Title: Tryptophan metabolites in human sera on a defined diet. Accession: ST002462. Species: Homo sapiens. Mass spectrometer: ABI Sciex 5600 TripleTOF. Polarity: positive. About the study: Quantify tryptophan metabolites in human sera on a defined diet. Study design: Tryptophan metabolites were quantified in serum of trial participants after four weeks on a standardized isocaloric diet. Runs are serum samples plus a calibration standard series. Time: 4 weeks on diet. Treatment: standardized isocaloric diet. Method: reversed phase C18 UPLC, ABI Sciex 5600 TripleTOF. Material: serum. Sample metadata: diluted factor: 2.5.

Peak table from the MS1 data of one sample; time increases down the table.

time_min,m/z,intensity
0.27,55.011,1.6e2
0.27,117.969,5.3e1
0.27,111.091,4.6e1
0.27,187.977,4.3e1
0.31,148.054,6.2e1
0.31,95.057,5.0e1
0.31,84.003,4.0e1
0.35,156.981,1.5e2
0.35,219.198,1.5e2
0.35,279.189,1.4e2
0.35,197.981,7.1e1
0.35,153.141,6.8e1
0.35,118.950,6.4e1
0.35,156.117,5.6e1
0.35,130.018,4.8e1
0.35,230.126,4.0e1
0.35,167.050,3.4e1
0.39,145.943,5.4e2
0.39,275.919,3.7e2
0.39,208.966,3.5e2
0.39,113.068,2.7e2
0.39,126.067,2.7e2
0.39,73.948,2.4e2
0.39,102.064,2.2e2
0.39,132.114,2.1e2
0.39,158.131,1.9e2
0.39,341.133,1.9e2
0.39,127.086,1.7e2
0.39,271.294,1.7e2
0.39,255.259,1.6e2
0.39,109.037,1.6e2
0.39,241.278,1.5e2
0.39,184.116,1.4e2
0.39,110.969,1.3e2
0.39,135.058,1.2e2
0.39,253.980,1.1e2
0.39,194.102,1.1e2
0.39,69.998,1.0e2
0.39,193.140,9.5e1
0.39,185.002,9.3e1
0.39,112.048,9.0e1
0.39,90.514,8.1e1
0.39,172.994,6.7e1
0.39,97.037,6.7e1
0.39,132.015,5.9e1
0.39,113.044,5.0e1
0.39,131.942,3.9e1
0.42,187.077,1.3e2
0.42,158.017,6.9e1
0.42,143.095,5.6e1
0.42,144.973,5.2e1
0.42,179.003,5.0e1
0.46,193.935,6.6e1
0.50,172.008,5.8e1
0.54,115.061,4.1e1
0.58,313.177,8.8e1
0.58,154.100,7.6e1
0.58,181.115,4.1e1
0.58,178.141,3.8e1
0.62,217.125,1.3e2
0.62,371.147,9.5e1
0.62,183.130,5.2e1
0.65,111.019,6.0e2
0.65,112.015,5.6e2
0.65,67.026,4.3e2
0.65,56.968,4.0e2
0.65,161.027,3.2e2
0.65,68.986,2.3e2
0.65,61.011,2.0e2
0.65,209.957,2.0e2
0.65,62.027,1.7e2
0.65,241.277,1.2e2
0.65,125.997,1.1e2
0.65,131.129,5.5e1
0.65,72.085,4.9e1
0.65,251.187,3.6e1
0.69,116.080,6.6e2
0.69,275.920,4.5e2
0.69,203.072,4.4e2
0.69,155.094,2.6e2
0.69,140.081,2.6e2
0.69,336.164,2.5e2
0.69,173.096,2.4e2
0.69,133.108,2.3e2
0.69,465.499,2.1e2
0.69,161.143,2.1e2
0.69,193.139,2.0e2
0.69,115.095,1.8e2
0.69,194.136,1.6e2
0.69,247.919,1.5e2
0.69,215.146,1.3e2
0.69,159.165,1.1e2
0.69,168.081,1.0e2
0.69,381.322,9.7e1
0.69,146.178,9.4e1
0.69,167.089,9.1e1
0.69,221.173,8.4e1
0.69,223.188,8.4e1
0.73,84.086,6.0e2
0.73,335.161,5.0e2
0.73,287.101,2.3e2
0.73,239.113,1.3e2
0.73,214.076,1.3e2
0.73,245.073,1.0e2
0.73,211.162,4.0e1
0.77,313.070,5.2e2
0.77,91.987,1.4e2
0.77,295.976,1.3e2
0.77,268.055,1.1e2
0.77,356.100,1.1e2
0.77,433.971,1.0e2
0.77,337.055,7.2e1
0.81,404.047,1.8e2
0.81,381.066,1.5e2
0.85,413.312,5.5e2
0.85,479.055,1.6e2
0.85,421.317,1.4e2
0.85,464.082,9.9e1
0.85,365.232,8.4e1
0.85,341.105,6.6e1
0.85,292.294,4.6e1
0.88,122.935,2.0e2
0.88,158.481,1.7e2
0.88,108.957,1.3e2
0.92,394.917,6.2e2
0.92,491.089,3.2e2
0.96,170.002,6.5e2
0.96,263.041,5.8e2
0.96,298.085,4.9e2
0.96,260.095,7.2e1
1.00,161.053,6.3e2
1.00,145.063,5.2e2
1.00,85.034,4.4e2
1.00,127.050,3.8e2
1.04,53.016,1.8e2
1.04,288.107,9.4e1
1.08,187.076,5.8e2
1.08,341.136,4.9e2
1.08,249.134,4.9e2
1.08,148.110,4.0e2
1.11,155.058,4.9e2
1.11,130.977,4.0e2
1.11,158.975,3.2e2
1.11,159.042,2.7e2
1.11,202.092,1.1e2
1.15,102.063,4.6e2
1.15,56.053,3.7e2
1.15,216.146,1.9e2
1.15,172.148,1.2e2
1.15,115.049,8.0e1
1.15,172.111,5.6e1
1.19,62.994,6.2e2
1.19,78.783,4.4e2
1.19,65.997,3.4e2
1.19,62.021,2.9e2
1.19,181.088,1.1e2
1.23,123.055,6.6e2
1.23,119.058,3.2e2
1.23,268.131,2.4e2
1.23,91.061,2.2e2
1.27,152.070,2.9e2
1.27,133.941,1.8e2
1.27,313.176,1.7e2
1.27,212.064,1.6e2
1.27,243.108,1.5e2
1.27,371.142,1.3e2
1.27,355.141,1.2e2
1.27,100.047,7.1e1
1.27,171.166,6.1e1
1.31,154.099,1.8e2
1.31,96.052,1.5e2
1.31,114.064,1.5e2
1.38,84.050,6.0e2
1.38,69.038,2.7e1
1.46,143.094,8.4e1
1.50,391.327,5.8e2
1.50,229.178,5.5e2
1.50,313.176,4.6e2
1.50,341.130,4.3e2
1.50,113.043,4.2e2
1.50,127.050,4.2e2
1.50,181.070,4.1e2
1.50,220.133,3.8e2
1.50,141.176,3.8e2
1.50,351.344,3.5e2
1.50,110.068,3.4e2
1.50,171.095,3.2e2
1.50,145.063,3.0e2
1.50,122.106,2.8e2
1.50,384.346,2.8e2
1.50,220.204,2.4e2
1.50,146.094,2.4e2
1.50,167.122,2.3e2
1.50,139.052,2.2e2
1.50,153.140,2.2e2
1.50,109.076,2.0e2
1.50,98.067,1.9e2
1.50,369.359,1.8e2
1.50,163.091,1.8e2
1.50,231.107,1.8e2
1.50,127.160,1.6e2
1.50,199.127,1.5e2
1.50,158.134,1.5e2
1.50,212.111,1.4e2
1.50,159.059,1.3e2
1.50,124.087,1.3e2
1.50,184.116,1.3e2
1.50,107.094,1.2e2
1.50,135.057,1.1e2
1.50,197.172,9.9e1
1.50,109.110,9.8e1
1.50,127.064,7.9e1
1.50,170.113,6.1e1
1.50,157.114,5.9e1
1.50,123.127,5.2e1
1.50,117.081,5.1e1
1.57,116.080,2.4e2
1.57,152.071,1.7e2
1.57,131.064,1.3e2
1.57,371.145,1.3e2
1.57,101.031,7.9e1
1.57,257.275,7.2e1
1.57,161.111,6.5e1
1.57,242.280,6.1e1
1.57,133.041,5.4e1
1.57,166.103,5.3e1
1.57,125.032,5.2e1
1.57,143.121,4.6e1
1.57,193.180,4.5e1
1.57,146.075,4.0e1
1.57,171.079,4.0e1
1.57,111.126,2.8e1
1.61,181.044,2.6e2
1.61,215.038,2.3e2
1.61,139.015,1.4e2
1.61,129.029,1.0e2
1.61,111.016,7.1e1
1.61,162.090,4.1e1
1.61,186.095,3.7e1
1.61,205.178,3.6e1
1.61,145.145,2.8e1
1.65,219.126,8.4e1
1.65,177.073,3.9e1
1.65,116.117,2.7e1
1.69,136.052,5.5e2
1.69,154.064,1.6e2
1.69,176.018,1.4e2
1.69,158.096,8.2e1
1.69,160.147,6.5e1
1.69,197.146,4.8e1
1.69,139.088,3.1e1
1.69,128.118,2.9e1
1.69,146.128,2.7e1
1.73,206.138,1.9e2
1.73,258.160,1.7e2
1.73,327.114,1.5e2
1.73,229.167,1.5e2
1.73,185.111,1.3e2
1.73,381.322,1.2e2
1.73,90.061,1.2e2
1.73,358.239,1.1e2
1.73,282.311,1.0e2
1.73,87.050,1.0e2
1.73,355.147,9.0e1
1.73,152.082,8.9e1
1.73,119.097,7.7e1
1.73,201.073,7.2e1
1.73,141.105,6.0e1
1.73,142.136,4.9e1
1.73,176.089,4.7e1
1.73,207.054,4.7e1
1.73,176.107,4.1e1
1.73,105.043,3.8e1
1.77,295.190,1.7e2
1.77,193.141,1.3e2
1.77,113.069,5.5e1
1.80,203.993,1.6e2
1.80,229.091,9.6e1
1.80,156.082,7.7e1
1.80,179.124,7.6e1
1.80,209.112,7.6e1
1.80,205.215,6.9e1
1.80,158.169,6.9e1
1.80,159.056,6.6e1
1.80,207.195,5.7e1
1.80,156.118,4.9e1
1.80,193.178,4.9e1
1.84,154.082,6.0e2
1.84,97.072,5.8e1
1.84,88.081,5.1e1
1.84,146.070,4.2e1
1.88,391.329,6.5e2
1.88,369.391,6.3e2
1.88,109.085,4.3e2
1.88,160.111,4.0e2
1.88,148.946,3.9e2
1.88,297.289,3.6e2
1.88,123.066,3.1e2
1.88,140.105,3.0e2
1.88,100.083,2.8e2
1.88,371.141,2.8e2
1.88,279.187,2.0e2
1.88,200.095,1.9e2
1.88,270.309,1.9e2
1.88,142.099,1.8e2
1.88,281.081,1.7e2
1.88,158.092,1.7e2
1.88,135.129,1.5e2
1.88,226.285,1.5e2
1.88,96.051,1.5e2
1.88,163.126,1.4e2
1.88,99.051,1.4e2
1.88,197.149,1.4e2
1.88,107.914,1.4e2
1.88,107.094,1.4e2
1.88,99.983,1.3e2
1.88,168.118,1.2e2
1.88,181.115,1.1e2
1.88,200.146,1.1e2
1.88,111.053,1.1e2
1.88,121.075,1.0e2
1.88,134.085,9.1e1
1.88,83.091,9.0e1
1.88,166.914,8.5e1
1.88,166.100,8.5e1
1.88,99.125,8.2e1
1.88,183.100,8.0e1
1.88,174.166,7.8e1
1.88,151.126,7.3e1
1.88,186.168,7.2e1
1.88,150.040,6.4e1
1.88,121.039,5.8e1
1.88,104.078,5.4e1
1.88,182.082,5.3e1
1.88,183.118,4.7e1
1.88,79.059,4.7e1
1.88,92.909,3.8e1
1.92,59.052,1.6e2
1.92,85.034,1.3e2
1.92,139.123,8.3e1
1.92,74.065,7.4e1
1.96,205.107,3.1e2
1.96,199.129,1.4e2
1.96,146.093,1.3e2
1.96,113.116,1.1e2
1.96,115.096,1.0e2
1.96,151.088,8.5e1
1.96,115.062,7.9e1
1.96,223.083,5.3e1
1.96,122.071,4.6e1
2.00,367.191,4.3e2
2.00,166.065,4.0e2
2.00,211.127,1.2e2
2.00,148.110,8.5e1
2.00,90.910,5.7e1
2.00,149.948,4.6e1
2.00,239.164,4.3e1
2.03,353.358,6.8e2
2.03,183.069,6.2e2
2.03,465.499,4.7e2
2.03,391.328,3.9e2
2.03,133.941,3.6e2
2.03,199.064,3.3e2
2.03,384.344,3.0e2
2.03,131.941,3.0e2
2.03,135.938,2.8e2
2.03,234.119,2.5e2
2.03,176.944,2.4e2
2.03,145.045,2.3e2
2.03,271.121,2.2e2
2.03,168.077,2.2e2
2.03,385.352,2.2e2
2.03,155.193,2.1e2
2.03,114.065,2.0e2
2.03,113.141,2.0e2
2.03,348.108,1.9e2
2.03,279.123,1.9e2
2.03,146.040,1.9e2
2.03,170.098,1.9e2
2.03,239.261,1.8e2
2.03,355.108,1.7e2
2.03,187.080,1.6e2
2.03,147.091,1.6e2
2.03,143.047,1.6e2
2.03,84.965,1.5e2
2.03,199.189,1.5e2
2.03,148.053,1.4e2
2.03,161.113,1.4e2
2.03,282.307,1.4e2
2.03,354.357,1.3e2
2.03,126.976,1.3e2
2.03,102.099,1.2e2
2.03,112.050,1.2e2
2.03,109.036,1.1e2
2.03,108.088,9.9e1
2.03,85.107,8.7e1
2.03,130.084,8.1e1
2.03,121.110,8.1e1
2.03,185.145,8.1e1
2.03,82.071,8.1e1
